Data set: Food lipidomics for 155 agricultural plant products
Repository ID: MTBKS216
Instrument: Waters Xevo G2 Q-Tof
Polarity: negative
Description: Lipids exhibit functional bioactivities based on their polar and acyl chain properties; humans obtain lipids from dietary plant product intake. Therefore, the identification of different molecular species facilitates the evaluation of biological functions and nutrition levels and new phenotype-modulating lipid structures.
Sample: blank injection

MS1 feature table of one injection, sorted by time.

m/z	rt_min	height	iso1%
182.836	1.22	1.5e2	-
320.717	1.22	4.3e2	-
130.045	1.22	2.0e2	-
134.037	1.22	1.4e2	-
124.894	1.22	1.3e2	-
164.840	1.22	3.4e2	-
243.901	1.22	2.5e2	-
102.950	1.22	2.4e2	-
216.880	1.22	1.6e2	-
182.919	1.23	2.0e2	-
134.863	1.23	3.6e2	-
146.942	1.23	1.9e2	-
121.037	1.23	1.9e2	-
134.868	1.24	4.1e2	-
322.714	1.24	3.2e2	-
303.942	1.25	1.6e2	-
311.173	1.25	4.2e2	-
195.910	1.25	3.1e2	-
116.024	1.25	1.8e2	-
134.863	1.26	4.6e2	-
341.051	1.26	3.1e2	-
252.998	1.27	3.4e2	-
136.865	1.27	2.8e2	-
122.895	1.27	4.1e2	-
124.891	1.28	1.8e2	-
206.974	1.28	4.0e2	-
243.902	1.28	3.0e2	-
311.169	1.28	2.2e2	-
263.889	1.29	2.8e2	-
106.040	1.29	2.0e2	-
145.862	1.29	1.2e2	-
322.713	1.29	4.2e2	-
107.020	1.30	4.5e2	-
102.948	1.30	2.8e2	-
180.845	1.30	4.1e2	-
142.880	1.30	3.6e2	-
195.815	1.30	3.7e2	-
136.055	1.30	1.5e2	-
167.883	1.30	1.5e2	-
116.026	1.30	1.4e2	-
257.819	1.31	1.9e2	-
324.713	1.31	1.7e2	-
132.022	1.31	1.5e2	-
125.876	1.32	1.7e2	-
142.884	1.33	4.3e2	-
144.880	1.33	2.5e2	-
216.873	1.33	2.2e2	-
324.709	1.34	2.2e2	-
255.822	1.34	3.7e2	-
261.892	1.34	3.6e2	-
243.894	1.34	3.5e2	-
145.047	1.34	1.7e2	-
252.997	1.35	2.7e2	-
190.926	1.35	2.2e2	-
199.801	1.35	1.6e2	-
210.951	1.35	3.6e2	-
163.909	1.35	1.4e2	-
148.053	1.36	5.6e2	-
106.042	1.36	2.0e2	-
145.864	1.36	1.7e2	-
303.942	1.36	1.6e2	-
178.975	1.36	4.1e2	-
216.880	1.36	1.8e2	-
142.882	1.37	3.0e2	-
144.884	1.37	2.4e2	-
199.806	1.37	4.4e2	-
197.808	1.37	3.3e2	-
195.909	1.37	2.8e2	-
121.042	1.37	2.2e2	-
180.922	1.38	4.0e2	-
170.887	1.38	3.9e2	-
191.857	1.38	2.6e2	-
125.872	1.38	2.2e2	-
182.836	1.38	1.4e2	-
295.051	1.39	1.6e2	-
320.708	1.40	3.4e2	-
107.026	1.41	3.2e2	-
134.036	1.41	2.4e2	-
322.713	1.42	4.6e2	-
170.887	1.42	4.4e2	-
121.041	1.42	2.0e2	-
116.027	1.43	1.8e2	-
214.878	1.45	3.8e2	-
134.868	1.45	3.4e2	-
255.825	1.45	1.9e2	-
191.021	1.45	1.8e2	-
122.894	1.45	4.0e2	-
149.914	1.45	2.1e2	-
252.995	1.46	2.6e2	-
295.045	1.46	2.9e2	-
134.864	1.47	2.3e2	-
191.856	1.47	2.3e2	-
195.812	1.48	4.4e2	-
144.884	1.48	3.2e2	-
197.809	1.48	4.2e2	-
299.201	1.48	2.7e2	-
195.908	1.48	4.3e2	-
132.869	1.48	4.1e2	-
257.817	1.48	2.0e2	-
219.850	1.49	4.4e2	-
121.041	1.49	2.5e2	-
216.880	1.50	3.0e2	-
182.953	1.50	2.9e2	-
243.901	1.50	3.7e2	-
261.893	1.50	3.6e2	-
299.197	1.50	1.8e2	-
122.033	1.50	1.7e2	-
256.959	1.50	3.5e2	-
106.042	1.50	2.8e2	-
322.718	1.52	4.2e2	-
136.864	1.52	1.5e2	-
214.880	1.52	5.3e2	-
119.024	1.52	4.4e2	-
243.888	1.52	1.8e2	-
325.189	1.53	2.9e2	-
252.997	1.53	1.9e2	-
134.865	1.53	4.7e2	-
182.928	1.53	1.9e2	-
223.842	1.53	1.4e2	-
148.056	1.54	1.8e2	-
180.925	1.54	2.9e2	-
320.715	1.55	4.2e2	-
132.872	1.55	2.8e2	-
303.942	1.55	2.1e2	-
241.899	1.55	2.5e2	-
144.877	1.55	4.7e2	-
143.867	1.56	4.8e2	-
170.886	1.56	3.4e2	-
106.039	1.56	2.3e2	-
216.882	1.57	3.0e2	-
142.880	1.57	2.7e2	-
180.924	1.57	2.5e2	-
324.721	1.58	2.5e2	-
102.947	1.58	2.0e2	-
136.863	1.58	1.6e2	-
132.868	1.58	3.0e2	-
191.856	1.58	2.0e2	-
178.981	1.58	1.6e2	-
146.941	1.58	2.4e2	-
182.836	1.58	1.7e2	-
303.939	1.59	3.1e2	-
210.949	1.59	4.7e2	-
195.811	1.60	5.4e2	-
122.893	1.60	4.4e2	-
318.714	1.61	3.0e2	-
102.950	1.61	1.5e2	-
107.023	1.62	1.8e2	-
182.839	1.62	1.7e2	-
221.842	1.63	3.2e2	-
164.837	1.63	2.6e2	-
303.943	1.63	2.5e2	-
132.871	1.63	2.8e2	-
263.888	1.63	2.2e2	-
178.973	1.63	1.2e2	-
210.951	1.63	5.4e2	-
134.039	1.63	2.7e2	-
144.882	1.64	5.3e2	-
170.883	1.64	3.9e2	-
221.845	1.64	3.6e2	-
136.862	1.64	2.0e2	-
197.807	1.64	3.8e2	-
261.892	1.64	3.6e2	-
145.863	1.64	2.6e2	-
142.041	1.64	1.3e2	-
341.051	1.65	5.2e2	-
206.971	1.65	4.5e2	-
102.950	1.65	1.7e2	-
299.198	1.66	3.2e2	-
136.050	1.66	2.0e2	-
322.716	1.66	4.4e2	-
324.709	1.67	1.7e2	-
286.756	1.67	1.8e2	-
145.859	1.68	1.5e2	-
255.823	1.69	2.4e2	-
164.832	1.69	2.1e2	-
107.026	1.69	1.7e2	-
261.893	1.69	2.3e2	-
122.894	1.69	3.7e2	-
122.038	1.69	1.7e2	-
182.920	1.70	3.0e2	-
149.912	1.70	2.1e2	-
341.058	1.70	2.0e2	-
299.002	1.71	1.5e2	-
132.868	1.71	4.8e2	-
142.885	1.71	2.9e2	-
199.804	1.71	2.3e2	-
320.715	1.72	3.6e2	-
144.880	1.72	3.7e2	-
119.030	1.72	3.0e2	-
121.038	1.73	3.8e2	-
243.902	1.73	2.9e2	-
116.029	1.73	1.7e2	-
195.808	1.73	5.0e2	-
219.850	1.73	4.6e2	-
133.037	1.74	1.6e2	-
210.948	1.74	4.1e2	-
191.855	1.75	3.1e2	-
134.865	1.75	3.1e2	-
138.017	1.76	1.5e2	-
245.897	1.76	1.3e2	-
